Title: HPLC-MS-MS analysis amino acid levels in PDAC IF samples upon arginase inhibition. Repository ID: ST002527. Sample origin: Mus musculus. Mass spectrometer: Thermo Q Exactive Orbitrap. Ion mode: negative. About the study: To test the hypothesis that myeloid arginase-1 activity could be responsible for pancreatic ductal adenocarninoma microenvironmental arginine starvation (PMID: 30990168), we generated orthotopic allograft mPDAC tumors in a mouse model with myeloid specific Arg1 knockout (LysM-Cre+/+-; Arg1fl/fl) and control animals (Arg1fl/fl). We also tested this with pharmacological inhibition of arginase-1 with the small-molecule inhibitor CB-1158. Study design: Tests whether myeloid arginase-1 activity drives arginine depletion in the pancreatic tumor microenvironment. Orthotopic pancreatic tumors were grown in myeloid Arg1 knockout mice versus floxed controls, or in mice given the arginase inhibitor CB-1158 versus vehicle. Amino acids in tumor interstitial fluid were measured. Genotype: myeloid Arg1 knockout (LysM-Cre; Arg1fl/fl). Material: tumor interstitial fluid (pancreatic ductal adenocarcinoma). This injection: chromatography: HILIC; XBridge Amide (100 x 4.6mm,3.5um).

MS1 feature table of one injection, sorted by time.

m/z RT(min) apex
128.0354 1.51 1.2e6
65.0145 1.57 2.6e6
89.0247 1.70 6.0e6
60.0171 1.70 2.5e6
65.0145 1.85 2.5e6
89.0247 2.03 6.3e6
156.9909 2.03 6.0e6
65.0145 2.06 2.5e6
155.0019 2.16 1.0e6
60.0171 2.27 2.7e6
61.0180 2.27 2.1e6
88.0407 2.32 9.3e5
89.0247 2.34 6.3e6
60.0171 2.45 2.5e6
61.0180 2.48 1.9e6
88.0407 2.50 8.9e5
60.0172 2.63 2.5e6
134.8948 2.63 8.5e5
89.0247 2.66 6.3e6
141.0170 2.73 1.4e7
116.9725 2.73 8.8e5
88.0407 2.76 9.4e5
134.8948 2.86 1.3e6
128.0354 2.86 1.3e6
60.0171 2.91 2.4e6
128.0354 3.02 1.3e6
155.0019 3.02 1.1e6
88.0407 3.02 9.4e5
89.0247 3.05 6.2e6
134.8948 3.05 1.5e6
65.0145 3.10 2.0e6
60.0171 3.20 2.7e6
134.8948 3.25 2.2e6
128.0354 3.25 1.3e6
465.3048 3.36 1.5e6
250.1450 3.36 1.1e6
395.2449 3.39 1.3e6
155.0019 3.39 1.2e6
231.1755 3.41 1.3e6
421.2269 3.46 2.2e6
293.1793 3.46 1.9e6
60.0171 3.49 4.2e6
134.8948 3.49 3.6e6
136.8918 3.49 1.2e6
265.1480 3.51 1.1e7
339.2004 3.51 6.8e6
61.0180 3.51 2.5e6
309.1744 3.51 2.3e6
353.2007 3.51 1.0e6
325.1846 3.54 1.7e7
165.0410 3.56 3.7e6
119.0350 3.56 3.5e6
311.1689 3.58 2.3e7
205.1599 3.58 1.0e6
297.1532 3.61 1.1e7
60.0171 3.61 5.4e6
305.2158 3.61 4.6e6
313.0787 3.61 3.4e6
319.2318 3.61 1.4e6
417.3225 3.63 2.6e8
393.2782 3.63 6.5e7
415.3072 3.63 1.3e7
291.2000 3.63 8.2e6
400.3075 3.63 4.6e6
403.3072 3.63 3.7e6
391.2627 3.63 2.4e6
199.0072 3.63 1.6e6
157.1235 3.63 8.9e5
434.2665 3.65 6.2e6
374.2457 3.65 3.3e6
372.2763 3.65 3.2e6
413.2919 3.65 1.8e6
116.9286 3.65 1.2e6
283.1104 3.65 1.0e6
389.2914 3.67 2.3e8
277.1846 3.67 1.2e7
410.2221 3.67 3.4e6
321.0441 3.67 2.4e6
261.1345 3.67 1.6e6
61.9882 3.67 1.5e6
375.2756 3.67 1.4e6
211.1341 3.67 9.6e5
365.2470 3.70 2.9e7
473.2183 3.70 2.4e7
431.3019 3.70 1.2e7
407.2574 3.70 7.7e6
449.1739 3.70 6.9e6
331.2645 3.70 6.8e6
239.0598 3.70 5.5e6
309.2801 3.70 2.3e6
361.2603 3.70 1.4e6
223.0285 3.70 9.0e5
188.9865 3.72 1.7e7
409.2731 3.72 4.5e6
307.2643 3.72 4.3e6
433.3179 3.72 3.9e6
329.2488 3.72 3.4e6
187.0072 3.72 2.3e6
467.3150 3.72 1.6e6
491.3593 3.72 8.9e5
327.2333 3.75 1.4e7
303.2331 3.77 1.6e8
283.2643 3.77 5.1e7
305.2487 3.77 7.1e6
281.2486 3.79 1.3e8
172.9915 3.79 5.5e7
421.1556 3.79 1.0e7
153.0194 3.79 6.8e6
60.0171 3.79 5.0e6
339.2099 3.79 3.3e6
445.2002 3.79 3.3e6
253.0178 3.79 2.8e6
445.1869 3.79 1.8e6
269.2485 3.79 1.7e6
217.0525 3.79 1.7e6
128.0354 3.79 1.5e6
379.2262 3.79 1.1e6
401.2106 3.79 9.3e5
255.2330 3.82 3.0e8
279.2331 3.82 2.2e8
301.2177 3.82 1.8e6
267.2332 3.82 1.5e6
377.2105 3.82 1.4e6
315.2096 3.82 1.2e6
361.2363 3.82 9.0e5
277.2175 3.84 2.1e7
315.2542 3.84 2.6e6
337.2364 3.84 1.3e6
351.2208 3.84 9.0e5
253.2175 3.86 4.4e7
347.2595 3.86 4.0e6
241.2173 3.86 2.1e6
353.2102 3.86 1.9e6
383.2365 3.86 9.1e5
227.2018 3.89 1.6e7
343.2282 3.89 8.2e6
89.0247 3.89 6.8e6
249.1862 3.89 4.1e6
271.2278 3.89 3.4e6
251.2019 3.89 3.3e6
345.2437 3.89 2.1e6
379.2054 3.89 1.5e6
212.0025 3.91 5.3e6
60.0171 3.91 4.7e6
355.2049 3.91 3.9e6
61.0181 3.91 2.4e6
323.2591 3.91 1.1e6
319.2281 3.93 3.8e7
225.1862 3.93 7.7e6
321.2438 3.93 2.3e6
223.1705 3.96 7.4e6
299.2594 3.96 1.0e6
317.2129 3.96 8.9e5
144.0456 3.98 2.0e6
89.0247 4.01 5.7e6
60.0171 4.01 4.3e6
61.0180 4.01 2.6e6
295.2280 4.03 1.2e7
199.1705 4.03 2.7e6
121.0295 4.03 1.6e6
400.0031 4.03 8.9e5
60.0172 4.06 4.0e6
269.2123 4.06 2.7e6
293.2123 4.06 2.3e6
297.2436 4.06 2.3e6
401.0413 4.06 1.7e6
221.1548 4.06 8.5e5
197.1548 4.09 3.2e6
376.9968 4.09 1.6e6
267.1966 4.11 3.9e6
243.1965 4.14 2.5e6
279.1968 4.16 5.8e6
195.1392 4.16 2.1e6
112.9856 4.16 1.6e6
241.1810 4.18 1.2e7
116.9072 4.18 4.3e6
118.9042 4.18 3.8e6
160.8970 4.21 4.2e6
164.8911 4.21 1.3e6
171.1392 4.21 8.7e5
239.1653 4.23 1.9e7
119.0350 4.23 3.5e6
89.0247 4.26 7.2e6
193.1235 4.26 1.0e6
237.1497 4.31 2.4e6
169.1235 4.31 1.7e6
385.2000 4.33 3.4e7
215.1653 4.33 6.2e6
157.1234 4.33 1.4e6
213.1497 4.35 8.4e6
165.0922 4.37 4.4e6
187.1341 4.37 3.6e6
351.2181 4.37 3.1e6
129.0558 4.37 2.2e6
239.0327 4.37 1.8e6
89.0248 4.40 8.1e6
60.0171 4.40 3.6e6
149.0010 4.40 2.2e6
465.1663 4.40 1.0e6
88.0407 4.40 9.8e5
